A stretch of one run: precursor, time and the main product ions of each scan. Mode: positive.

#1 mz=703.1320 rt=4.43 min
mz:363.052, i:1839
mz:363.072, i:9999
mz:364.059, i:778
mz:364.074, i:1446
mz:415.230, i:731
mz:512.698, i:429
mz:563.497, i:418
mz:587.117, i:487
mz:604.151, i:441
mz:686.240, i:429

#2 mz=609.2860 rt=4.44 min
mz:301.071, i:9999
mz:302.076, i:2037
mz:463.125, i:1589
mz:464.124, i:489

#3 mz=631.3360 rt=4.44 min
mz:89.058, i:3238
mz:89.065, i:3850
mz:129.052, i:1587
mz:133.087, i:9999
mz:155.072, i:3669
mz:173.083, i:2529
mz:177.112, i:3428
mz:239.148, i:1705
mz:261.135, i:1833
mz:287.151, i:2294

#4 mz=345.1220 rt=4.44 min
mz:126.090, i:1450
mz:139.130, i:1247
mz:143.130, i:1577
mz:220.150, i:2205
mz:229.067, i:9308
mz:229.078, i:9999
mz:230.068, i:1476
mz:246.159, i:3054
mz:248.114, i:1603
mz:264.113, i:1450

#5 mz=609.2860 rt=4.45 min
mz:301.070, i:9999
mz:302.075, i:1589
mz:463.123, i:1526
mz:464.127, i:340

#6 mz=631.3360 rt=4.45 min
mz:89.062, i:4548
mz:99.046, i:1529
mz:111.047, i:1469
mz:133.087, i:9999
mz:155.073, i:2603
mz:173.080, i:1789
mz:175.097, i:1328
mz:177.117, i:2687
mz:243.129, i:1265
mz:393.226, i:2439

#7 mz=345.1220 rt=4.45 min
mz:120.070, i:697
mz:149.021, i:989
mz:150.098, i:672
mz:200.142, i:735
mz:207.058, i:647
mz:229.067, i:9999
mz:234.114, i:735
mz:264.166, i:1116
mz:272.122, i:608
mz:312.149, i:888

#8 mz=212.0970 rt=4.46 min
mz:55.056, i:1130
mz:83.086, i:1987
mz:84.044, i:8500
mz:101.027, i:742
mz:112.039, i:9999
mz:113.022, i:826
mz:113.049, i:715
mz:130.047, i:9672
mz:130.054, i:7612
mz:152.063, i:728

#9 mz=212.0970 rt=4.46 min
mz:81.072, i:1049
mz:83.091, i:739
mz:84.045, i:8969
mz:102.018, i:799
mz:112.039, i:7304
mz:112.047, i:2927
mz:130.049, i:9999
mz:130.057, i:3884
mz:131.048, i:510
mz:156.083, i:510

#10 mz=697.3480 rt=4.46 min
mz:146.052, i:7413
mz:149.134, i:5172
mz:438.250, i:5520
mz:489.986, i:5520
mz:498.225, i:5692
mz:535.125, i:6382
mz:619.335, i:9999
mz:652.256, i:5344
mz:679.482, i:6551
mz:680.300, i:9482

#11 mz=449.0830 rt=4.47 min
mz:287.055, i:9999
mz:288.059, i:1282
mz:391.199, i:303

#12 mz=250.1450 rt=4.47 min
mz:77.042, i:378
mz:91.061, i:382
mz:135.078, i:432
mz:161.062, i:448
mz:161.100, i:1233
mz:163.116, i:372
mz:189.091, i:4389
mz:190.103, i:358
mz:205.122, i:9999
mz:206.132, i:1153

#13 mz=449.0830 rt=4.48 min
mz:287.055, i:9999
mz:288.060, i:1151

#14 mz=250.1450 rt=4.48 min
mz:133.066, i:737
mz:161.056, i:531
mz:161.090, i:464
mz:161.100, i:1272
mz:189.090, i:4340
mz:189.100, i:968
mz:205.123, i:9999
mz:206.129, i:1116
mz:206.137, i:459
mz:215.028, i:554

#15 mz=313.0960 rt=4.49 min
mz:112.111, i:5318
mz:137.098, i:2097
mz:139.072, i:2062
mz:154.127, i:5100
mz:159.092, i:2097
mz:172.136, i:7704
mz:197.043, i:9999
mz:250.111, i:2026
mz:254.207, i:4485
mz:268.120, i:2351

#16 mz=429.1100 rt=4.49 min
mz:129.055, i:244
mz:157.051, i:1650
mz:179.033, i:981
mz:215.053, i:9999
mz:215.089, i:2313
mz:215.105, i:514
mz:237.068, i:509
mz:237.086, i:382
mz:255.084, i:850
mz:325.093, i:781

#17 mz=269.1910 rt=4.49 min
mz:100.113, i:2004
mz:105.067, i:2903
mz:112.110, i:9999
mz:112.118, i:7221
mz:158.116, i:2851
mz:158.126, i:1405
mz:169.151, i:1423
mz:170.115, i:3623
mz:187.142, i:3271
mz:187.153, i:2741

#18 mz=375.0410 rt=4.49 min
mz:147.043, i:4721
mz:159.089, i:1390
mz:202.121, i:1196
mz:229.037, i:9999
mz:231.122, i:1598
mz:294.159, i:2027
mz:294.171, i:6591
mz:329.127, i:1162
mz:335.159, i:1722
mz:358.246, i:2517

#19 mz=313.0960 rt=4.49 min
mz:97.109, i:2465
mz:112.107, i:1741
mz:112.113, i:1937
mz:120.080, i:1689
mz:144.095, i:2132
mz:154.124, i:1883
mz:168.029, i:2132
mz:172.130, i:5483
mz:197.042, i:9999
mz:255.146, i:1827

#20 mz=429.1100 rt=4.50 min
mz:157.049, i:915
mz:157.059, i:565
mz:179.032, i:845
mz:179.040, i:265
mz:215.053, i:9999
mz:215.092, i:2910
mz:216.057, i:640
mz:237.077, i:833
mz:255.086, i:786
mz:325.091, i:1428

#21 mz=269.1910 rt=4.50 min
mz:105.063, i:1597
mz:105.071, i:1069
mz:112.106, i:1368
mz:112.113, i:9999
mz:142.121, i:1304
mz:152.106, i:1011
mz:158.113, i:1278
mz:158.121, i:1354
mz:170.120, i:1421
mz:187.144, i:1405

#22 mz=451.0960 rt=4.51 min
mz:149.025, i:738
mz:165.014, i:534
mz:193.051, i:3372
mz:215.050, i:888
mz:237.077, i:9999
mz:238.078, i:1968
mz:238.090, i:1026
mz:241.070, i:540
mz:347.072, i:1060
mz:347.081, i:609

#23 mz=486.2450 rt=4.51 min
mz:126.051, i:1891
mz:161.097, i:2546
mz:161.108, i:1501
mz:165.094, i:2561
mz:208.129, i:4567
mz:208.137, i:9999
mz:450.249, i:9130
mz:451.260, i:1598
mz:468.258, i:9652
mz:469.260, i:1615

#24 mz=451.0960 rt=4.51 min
mz:112.115, i:583
mz:149.018, i:806
mz:149.025, i:660
mz:193.050, i:4026
mz:233.043, i:1412
mz:237.075, i:9999
mz:238.082, i:895
mz:335.113, i:619
mz:347.079, i:1006
mz:423.202, i:697

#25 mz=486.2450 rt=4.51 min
mz:126.055, i:2605
mz:137.095, i:1490
mz:161.098, i:2617
mz:165.091, i:3017
mz:208.133, i:9999
mz:226.141, i:1742
mz:450.245, i:7275
mz:450.265, i:2215
mz:451.267, i:1171
mz:468.258, i:5493

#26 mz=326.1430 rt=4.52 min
mz:64.018, i:315
mz:169.113, i:321
mz:208.075, i:470
mz:226.089, i:809
mz:241.159, i:335
mz:244.061, i:305
mz:244.098, i:9999
mz:245.098, i:771
mz:285.134, i:315
mz:309.171, i:370

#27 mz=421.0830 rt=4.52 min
mz:149.026, i:1006
mz:215.053, i:2315
mz:216.061, i:343
mz:247.058, i:1356
mz:273.096, i:2935
mz:305.100, i:9999
mz:306.100, i:556
mz:331.111, i:414
mz:331.124, i:461
mz:363.069, i:1334

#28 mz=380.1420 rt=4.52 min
mz:98.073, i:9999
mz:99.005, i:1251
mz:149.025, i:5878
mz:161.134, i:1169
mz:162.129, i:1004
mz:207.070, i:2058
mz:220.147, i:1389
mz:265.119, i:1692
mz:298.109, i:1485
mz:345.160, i:1362

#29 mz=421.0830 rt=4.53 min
mz:149.026, i:443
mz:215.055, i:1984
mz:247.058, i:1806
mz:248.064, i:314
mz:273.095, i:1915
mz:305.100, i:9999
mz:306.101, i:651
mz:331.115, i:1171
mz:331.130, i:402
mz:363.070, i:1024

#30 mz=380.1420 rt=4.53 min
mz:98.072, i:9999
mz:99.007, i:1188
mz:99.074, i:1150
mz:135.124, i:1116
mz:149.025, i:8651
mz:157.050, i:3120
mz:207.066, i:1174
mz:220.141, i:1029
mz:233.131, i:1030
mz:265.103, i:1832

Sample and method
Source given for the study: cover crops
Preparation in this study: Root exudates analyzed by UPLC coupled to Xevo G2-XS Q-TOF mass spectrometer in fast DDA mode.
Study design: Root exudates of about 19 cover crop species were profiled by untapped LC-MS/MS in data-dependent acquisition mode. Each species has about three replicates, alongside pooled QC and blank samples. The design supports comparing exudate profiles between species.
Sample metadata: material: root exudate
Dataset: CoverCrop RootExudates LCMS/MS DDA
Repository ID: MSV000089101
